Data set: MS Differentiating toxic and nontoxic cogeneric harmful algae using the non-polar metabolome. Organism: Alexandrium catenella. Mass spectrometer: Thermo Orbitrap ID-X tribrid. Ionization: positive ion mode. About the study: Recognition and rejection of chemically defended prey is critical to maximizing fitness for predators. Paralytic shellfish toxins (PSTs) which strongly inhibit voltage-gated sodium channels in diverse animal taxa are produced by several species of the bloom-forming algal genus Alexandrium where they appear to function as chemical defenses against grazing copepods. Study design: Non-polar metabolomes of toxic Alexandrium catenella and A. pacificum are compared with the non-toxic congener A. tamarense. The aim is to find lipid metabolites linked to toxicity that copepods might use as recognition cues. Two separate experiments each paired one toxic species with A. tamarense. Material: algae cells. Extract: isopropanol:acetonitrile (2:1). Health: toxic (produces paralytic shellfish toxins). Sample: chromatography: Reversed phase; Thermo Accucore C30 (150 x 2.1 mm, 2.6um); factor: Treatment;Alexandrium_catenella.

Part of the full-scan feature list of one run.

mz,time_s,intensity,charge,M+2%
414.321,118,2.5e6,1,-
456.368,118,1.3e6,1,-
505.393,118,1.3e6,-,-
470.384,118,7.7e5,1,-
442.353,118,4.3e5,1,-
373.253,118,4.3e5,1,-
337.237,118,4.1e5,1,-
398.326,118,3.8e5,1,-
325.358,119,2.2e6,1,-
590.390,119,7.4e5,1,-
580.343,120,5.0e5,-,-
840.477,120,4.9e5,1,-
746.563,120,4.3e5,1,-
1001.722,121,1.0e6,1,-
658.510,121,7.7e5,1,-
652.442,121,5.8e5,1,-
702.536,121,4.9e5,1,-
864.626,121,3.8e5,-,-
979.741,121,2.0e6,1,20
648.891,122,4.2e6,1,-
1278.745,122,4.0e6,1,41
535.321,122,2.2e6,1,-
570.358,122,9.5e5,1,-
977.583,122,7.6e5,2,-
820.600,122,5.4e5,1,-
966.045,122,5.3e5,2,-
595.342,122,5.0e5,1,-
1279.247,122,4.5e5,1,-
173.448,122,4.4e5,-,-
518.313,122,4.2e5,-,-
1281.725,122,3.8e5,-,-
463.131,122,2.3e6,1,24
574.395,122,2.1e6,1,-
630.379,122,1.2e6,1,-
604.406,122,1.1e6,1,-
480.157,122,8.6e5,-,-
371.101,122,8.3e5,1,-
776.573,122,7.7e5,1,-
517.310,122,6.4e5,-,-
571.342,122,5.9e5,-,-
181.122,122,5.6e5,-,-
752.473,122,4.9e5,1,-
223.064,122,4.5e5,-,-
712.463,122,3.8e5,-,-
570.458,123,1.2e6,1,-
482.405,123,1.2e6,1,-
614.484,123,1.0e6,-,-
732.547,123,9.5e5,1,-
1306.777,123,7.9e5,1,46
508.188,123,7.6e5,-,-
445.120,123,7.6e5,-,-
501.340,123,6.7e5,-,-
297.082,123,5.2e5,-,-
656.437,123,4.8e5,1,-
662.405,123,4.4e5,2,-
1283.701,123,4.3e5,1,35
526.431,123,1.3e6,1,-
688.521,123,1.3e6,1,-
524.416,123,6.7e5,-,-
602.427,123,3.8e5,1,-
644.494,124,1.7e6,1,-
530.348,124,1.6e6,1,-
438.379,124,1.0e6,1,-
394.353,124,6.1e5,1,-
733.487,124,4.7e5,-,-
502.316,124,3.8e5,1,-
600.468,124,1.8e6,1,-
480.389,124,1.7e6,1,-
615.404,124,1.1e6,1,-
588.411,124,7.9e5,1,-
522.436,124,4.8e5,1,-
556.442,125,2.3e6,1,4
391.263,125,1.3e6,1,-
457.314,125,4.6e5,1,-
385.342,125,4.6e5,-,-
520.355,126,1.2e6,1,-
472.363,126,1.1e6,1,-
562.402,126,8.3e5,-,-
576.418,126,4.4e5,1,-
408.332,126,3.8e6,1,-
641.188,126,2.5e6,1,14
512.416,126,2.4e6,-,-
701.246,126,2.3e6,1,12
436.363,126,1.2e6,1,-
746.520,126,7.5e5,1,-
663.170,126,5.9e5,1,23
413.287,126,5.7e5,-,-
478.410,126,4.9e5,-,-
671.272,126,4.9e5,1,-
372.395,126,4.1e5,1,-
468.389,127,2.6e6,1,-
626.426,127,6.4e5,1,-
496.421,127,5.1e5,1,-
640.180,127,4.5e5,-,-
1063.633,127,4.2e5,1,27
429.319,127,4.1e5,-,-
635.467,127,3.7e5,-,-
424.363,128,2.4e6,1,-
452.395,128,7.6e5,1,-
399.377,128,5.1e5,1,-
227.201,128,4.0e5,-,-
618.380,128,2.0e6,1,12
576.332,128,1.6e6,1,6
380.337,128,1.5e6,1,-
363.311,128,1.1e6,1,22
408.368,128,1.1e6,1,-
548.301,128,1.0e6,1,-
531.274,128,9.8e5,1,-
364.306,128,8.8e5,1,-
632.395,128,8.5e5,1,-
392.337,128,6.0e5,-,-
385.292,128,4.4e5,-,-
856.557,129,1.0e6,1,22
654.457,129,9.8e5,1,-
596.416,129,7.4e5,1,-
473.779,129,6.2e5,2,-
474.778,129,6.0e5,2,-
590.351,129,5.5e5,1,-
660.429,129,3.8e5,1,-
319.284,129,1.2e6,1,-
364.342,129,8.7e5,1,-
336.311,129,7.1e5,-,-
836.588,129,3.8e5,1,-
732.484,130,4.2e6,1,12
1278.745,130,2.0e6,1,37
1283.700,130,2.0e6,1,39
488.794,130,1.3e6,2,-
630.379,130,1.1e6,1,-
675.401,130,1.0e6,-,-
352.321,130,8.6e5,1,-
535.321,130,7.8e5,1,-
480.787,130,6.9e5,2,-
978.542,130,6.8e5,1,-
790.589,130,6.7e5,1,-
744.505,130,5.9e5,1,-
312.362,130,5.8e5,-,-
704.452,130,5.7e5,1,-
481.786,130,5.5e5,2,-
690.436,130,5.3e5,1,-
870.571,130,5.3e5,2,-
834.615,130,5.2e5,1,-
692.473,130,5.1e5,1,-
538.810,130,3.9e5,2,-
854.493,130,3.9e6,1,11
637.305,130,2.0e6,1,-
487.795,130,1.3e6,2,-
746.563,130,1.0e6,1,-
598.453,130,4.9e5,-,-
537.811,130,4.5e5,2,-
1312.719,130,4.5e5,1,-
818.541,131,7.3e5,1,-
968.555,131,6.3e5,1,-
868.524,131,5.7e5,1,19
369.348,131,4.8e5,-,-
642.458,131,4.3e5,1,-
554.426,131,4.1e5,1,-
530.405,132,3.5e6,1,6
353.389,132,2.5e6,1,-
980.558,132,1.7e6,1,18
656.452,132,1.5e6,1,-
702.536,132,1.1e6,1,-
962.547,132,9.5e5,1,-
826.545,132,4.8e5,2,-
614.484,132,1.7e6,1,-
640.204,132,1.4e6,1,12
658.510,132,1.2e6,1,-
623.178,132,9.7e5,1,-
609.198,132,9.7e5,1,19
615.404,132,8.7e5,-,-
674.463,132,5.7e5,1,-
665.499,132,4.1e5,2,-
804.562,133,3.4e6,1,14
369.384,133,1.5e6,1,-
669.256,133,1.0e6,1,-
584.416,133,9.9e5,1,-
964.563,133,7.5e5,1,26
538.371,133,5.3e5,1,-
433.274,133,4.0e5,-,-
570.458,133,1.8e6,1,-
904.593,133,6.2e5,1,-
311.258,133,4.0e5,-,-
526.431,134,1.8e6,1,-
430.389,134,1.3e6,1,-
788.567,134,4.2e5,1,-
772.521,134,2.2e6,1,10
794.503,134,1.1e6,1,-
616.408,134,3.9e5,-,-
774.552,135,2.3e6,1,10
482.405,135,2.0e6,1,-
1357.800,135,1.5e6,1,39
1352.845,135,1.1e6,1,41
800.494,135,5.7e5,-,-
1380.877,135,5.2e5,1,34
510.436,135,3.9e5,-,-
554.176,135,2.7e6,1,25
816.489,135,2.3e6,1,13
582.207,135,1.9e6,1,22
371.101,135,1.3e6,1,14
803.434,135,1.3e6,1,-
680.473,135,1.2e6,1,9
821.445,135,9.8e5,1,13
898.604,135,7.6e5,1,-
436.261,135,4.9e5,1,-
537.149,135,4.7e5,-,-
868.557,135,4.6e5,1,-
438.379,136,1.7e6,1,-
691.467,136,5.5e5,2,-
492.324,136,5.0e5,1,-
848.631,136,4.1e5,1,-
443.334,136,4.0e5,1,-
251.047,136,4.0e5,-,-
612.468,136,3.7e5,-,-
381.420,137,3.9e6,1,-
394.353,137,1.2e6,1,-
478.308,137,6.4e5,1,-
377.326,137,6.1e5,-,-
804.605,137,6.0e5,1,-
636.447,137,5.5e5,1,-
666.458,137,5.3e5,1,-
676.500,137,4.5e5,1,-
422.384,137,4.4e5,-,-
896.588,137,3.8e5,1,102
532.421,137,2.4e6,1,-
854.555,137,2.1e6,1,23
760.578,137,9.3e5,1,-
625.428,137,6.2e5,2,-
647.441,137,5.4e5,2,-
786.536,137,5.0e5,1,-
669.454,137,4.3e5,2,-
528.862,137,4.2e5,2,-
765.457,137,4.2e5,1,-
568.442,137,4.2e5,-,-
682.489,137,4.1e5,-,-
603.415,138,8.2e5,2,-
354.337,138,6.5e5,-,-
1001.596,138,6.2e5,1,-
487.795,138,6.2e5,2,-
289.216,138,5.2e5,-,-
407.436,138,4.4e5,1,-
848.588,138,4.2e5,-,-
378.358,138,3.8e5,-,-
284.295,138,3.7e5,-,-
1008.589,138,1.7e6,-,-
805.450,138,1.2e6,1,25
800.495,138,1.2e6,1,10
716.552,138,1.2e6,1,-
818.505,138,7.2e5,1,-
333.300,138,6.4e5,-,-
350.326,138,6.3e5,1,-
495.802,138,6.2e5,2,-
488.794,138,5.4e5,2,-
1013.544,138,5.1e5,1,-
783.552,138,4.9e5,1,-
860.588,138,4.0e5,-,-
524.416,138,3.8e5,-,-
531.274,138,3.7e5,-,-
1010.595,138,3.7e5,-,-
772.536,139,2.6e6,1,-
672.526,139,1.5e6,1,-
804.562,139,1.3e6,-,-
784.468,139,1.3e6,1,-
798.481,139,1.1e6,1,-
840.539,139,1.0e6,1,30
559.389,139,9.1e5,2,-
581.401,139,8.7e5,2,-
501.811,139,8.5e5,2,-
714.390,139,8.1e5,1,-
990.579,139,8.1e5,1,-
502.810,139,7.5e5,2,-
494.803,139,6.5e5,2,-
506.849,139,5.7e5,2,-
540.387,139,5.4e5,-,-
742.421,139,4.8e5,1,-
427.303,139,1.9e6,1,-
1473.963,139,1.7e6,1,33
992.594,139,9.9e5,1,18
387.311,139,7.0e5,1,-
422.348,139,6.8e5,1,-
537.375,139,5.4e5,2,-
450.379,139,4.4e5,-,-
1456.936,140,2.4e6,1,37
628.500,140,1.6e6,1,-
864.620,140,1.1e6,1,15
1009.592,140,9.3e5,-,-
802.547,140,8.3e5,1,-
908.625,140,5.7e5,1,-
820.557,140,5.6e5,1,-
836.552,140,5.3e5,1,78
1439.910,140,4.7e5,1,-
356.295,140,4.5e5,-,-
1012.691,140,4.1e5,-,-
804.562,140,2.1e6,-,-
584.473,140,2.1e6,1,-
629.347,140,1.9e6,1,-
882.525,140,1.3e6,1,-
624.447,140,1.0e6,1,-
734.463,140,7.7e5,1,-
776.510,140,6.5e5,1,-
790.526,140,5.8e5,1,-
515.362,140,4.8e5,2,-
506.420,140,4.2e5,-,-
443.352,140,3.9e5,-,-
997.550,140,3.7e5,-,-
400.426,141,1.2e6,1,-
862.604,141,5.7e5,1,-
968.664,141,5.6e5,1,-
335.303,141,4.0e5,-,-
540.447,142,1.9e6,1,-
910.640,142,9.8e5,1,18
414.442,142,5.8e5,-,-
1260.011,142,1.5e6,1,39
1775.215,142,1.2e6,1,77
952.687,142,8.0e5,1,29
917.554,142,7.5e5,1,-
938.671,142,6.3e5,1,-
880.613,142,6.3e5,1,-
693.735,142,5.1e5,-,-
923.636,142,4.9e5,-,-
836.586,142,4.8e5,-,-
758.563,142,3.7e5,-,-
980.718,143,3.3e6,1,20
496.421,143,2.2e6,1,-
792.560,143,6.2e5,1,-
748.407,143,5.8e5,1,-
878.614,143,3.9e5,1,-
807.556,143,1.5e6,1,20
861.588,143,1.5e6,1,-
825.567,143,1.4e6,1,20
843.577,143,1.3e6,1,16
501.376,143,9.3e5,1,-
1010.656,143,8.9e5,1,27
720.505,143,5.7e5,1,-
714.536,143,5.5e5,-,-
715.609,143,4.6e5,-,-
924.620,144,1.7e6,1,13
846.573,144,1.3e6,1,-
452.395,144,1.1e6,1,-
805.566,144,1.0e6,1,-
844.521,144,9.6e5,1,-
850.604,144,8.1e5,1,19
1239.843,144,6.4e5,1,-
1015.612,144,6.3e5,1,-
670.510,144,6.0e5,-,-
533.255,144,5.4e5,1,-
820.557,144,5.2e5,-,-
826.510,144,5.1e5,1,-
868.524,144,4.8e5,-,-
831.466,144,4.5e5,1,-
818.620,144,3.7e5,-,-
708.544,144,4.1e6,-,-
685.578,144,3.2e6,-,-
815.527,144,2.3e6,1,-
374.307,144,2.2e6,1,18
406.329,144,1.8e6,1,-
457.350,144,1.5e6,1,-
920.586,144,1.4e6,1,-
712.515,144,1.4e6,-,-
798.573,144,1.2e6,1,-
848.588,144,1.0e6,1,-
830.578,144,9.6e5,1,-
846.536,144,8.4e5,1,-
1360.071,144,7.6e5,1,48
340.394,144,6.0e5,1,-
357.281,144,5.2e5,-,-
731.445,144,4.9e5,-,-
173.448,144,4.7e5,-,-
379.263,144,4.6e5,-,-
954.539,144,4.4e5,1,-
798.536,144,4.3e5,1,-
675.466,144,4.0e5,-,-
669.547,144,3.9e5,-,-
748.534,144,3.8e5,1,-
820.482,144,3.8e5,-,-
784.578,144,3.8e5,1,-
703.588,145,2.5e6,-,-
331.284,145,1.9e6,1,-
427.195,145,1.5e6,1,-
413.324,145,1.5e6,1,-
313.274,145,1.2e6,1,-
683.544,145,9.8e5,1,-
828.547,145,9.3e5,1,-
828.526,145,8.0e5,1,-
626.484,145,7.8e5,1,-
348.311,145,7.3e5,1,-
707.503,145,6.9e5,1,-
373.311,145,6.1e5,-,-
854.576,145,6.0e5,-,-
631.439,145,6.0e5,-,-
679.418,145,4.9e5,-,-
851.492,145,4.3e5,-,-
408.368,145,1.1e6,-,-
338.342,145,9.3e5,1,-
582.407,145,7.8e5,-,-
833.481,145,7.5e5,1,-
864.583,145,6.4e5,1,-
845.593,145,5.9e5,1,-
1760.085,145,5.8e5,1,46
599.410,145,4.9e5,-,-
810.574,145,4.5e5,1,-
964.723,145,4.4e5,1,-
